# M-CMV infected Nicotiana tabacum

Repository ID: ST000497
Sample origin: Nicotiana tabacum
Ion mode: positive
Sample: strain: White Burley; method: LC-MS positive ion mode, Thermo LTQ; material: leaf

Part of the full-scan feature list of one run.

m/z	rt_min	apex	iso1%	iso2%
253.2	5.14	5.5e4	-	-
231.2	5.14	4.9e4	-	-
757.0	5.14	3.9e4	-	-
317.3	5.14	3.5e4	-	-
758.4	5.14	3.2e4	-	-
446.3	5.14	2.6e4	-	-
415.3	5.14	2.0e4	-	-
885.6	5.14	1.5e4	-	-
453.4	5.14	1.4e4	-	-
488.4	5.14	1.4e4	-	-
501.6	5.14	1.3e4	-	-
234.1	5.14	7.1e4	-	-
657.5	5.14	6.4e4	-	-
239.3	5.14	5.2e4	-	-
673.5	5.14	5.0e4	40	-
217.1	5.14	4.9e4	-	-
653.4	5.14	4.6e4	-	-
668.1	5.14	3.5e4	-	-
794.2	5.14	3.3e4	76	-
654.8	5.14	2.9e4	-	-
285.3	5.14	2.2e4	-	-
414.4	5.14	1.9e4	-	-
665.7	5.14	1.9e4	-	-
430.7	5.14	1.8e4	-	-
800.7	5.14	1.8e4	-	-
664.9	5.14	1.8e4	-	-
330.3	5.15	7.6e4	-	-
663.3	5.15	2.7e4	-	-
523.5	5.15	1.9e4	-	-
964.8	5.15	1.9e4	92	-
858.8	5.15	1.3e4	-	-
617.6	5.16	5.4e4	20	-
612.3	5.16	4.7e4	46	-
938.2	5.16	2.3e4	-	-
620.4	5.16	1.5e4	-	-
972.1	5.16	1.4e4	-	-
701.5	5.16	5.1e4	39	-
257.3	5.16	4.0e4	-	-
617.3	5.16	3.7e4	30	-
713.4	5.16	2.9e4	-	-
233.3	5.16	2.5e4	-	-
553.6	5.16	2.5e4	52	-
696.2	5.16	1.8e4	-	-
418.1	5.16	1.6e4	-	-
710.6	5.16	1.5e4	-	-
607.8	5.17	2.2e4	-	-
703.5	5.17	1.8e4	-	-
714.1	5.17	1.5e4	-	-
275.2	5.18	4.2e4	-	-
681.7	5.18	2.7e4	-	-
392.2	5.18	1.7e4	-	-
880.9	5.18	1.6e4	-	-
259.3	5.18	1.4e4	-	-
278.5	5.18	2.9e4	-	-
721.7	5.18	1.5e4	-	-
947.3	5.18	1.4e4	-	-
238.2	5.19	5.1e4	-	-
409.4	5.19	4.0e4	-	-
387.4	5.19	3.2e4	-	-
731.3	5.19	2.0e4	-	-
243.4	5.20	4.9e4	-	-
464.4	5.20	4.5e4	31	-
469.5	5.20	3.0e4	-	-
883.0	5.20	2.0e4	-	-
743.3	5.20	1.6e4	-	-
349.5	5.20	1.5e4	-	-
720.9	5.20	1.5e4	-	-
881.9	5.20	1.4e4	-	-
694.4	5.20	1.4e4	-	-
851.8	5.20	1.3e4	-	-
105.1	5.21	3.8e4	-	-
854.0	5.21	3.4e4	-	-
489.4	5.21	3.3e4	-	-
315.4	5.21	3.3e4	-	-
484.2	5.21	3.2e4	-	-
887.0	5.21	2.8e4	-	-
228.2	5.21	2.5e4	-	-
773.7	5.21	1.9e4	-	-
769.5	5.21	1.9e4	-	-
325.3	5.21	1.8e4	-	-
928.0	5.21	1.8e4	-	-
877.7	5.21	1.7e4	-	-
607.3	5.21	1.7e4	-	-
781.8	5.21	1.6e4	-	-
630.1	5.21	1.5e4	-	-
635.5	5.21	1.5e4	-	-
370.2	5.21	6.9e4	-	-
407.5	5.21	5.2e4	31	-
260.2	5.21	3.0e4	-	-
371.3	5.21	3.0e4	-	-
265.3	5.21	2.8e4	-	-
932.7	5.21	2.5e4	-	-
401.7	5.21	2.1e4	-	-
191.1	5.21	1.9e4	-	-
863.0	5.21	1.4e4	-	-
127.1	5.21	1.4e4	-	-
457.3	5.22	2.9e4	-	-
289.3	5.22	2.7e4	-	-
699.9	5.22	2.5e4	-	-
983.2	5.22	2.0e4	-	-
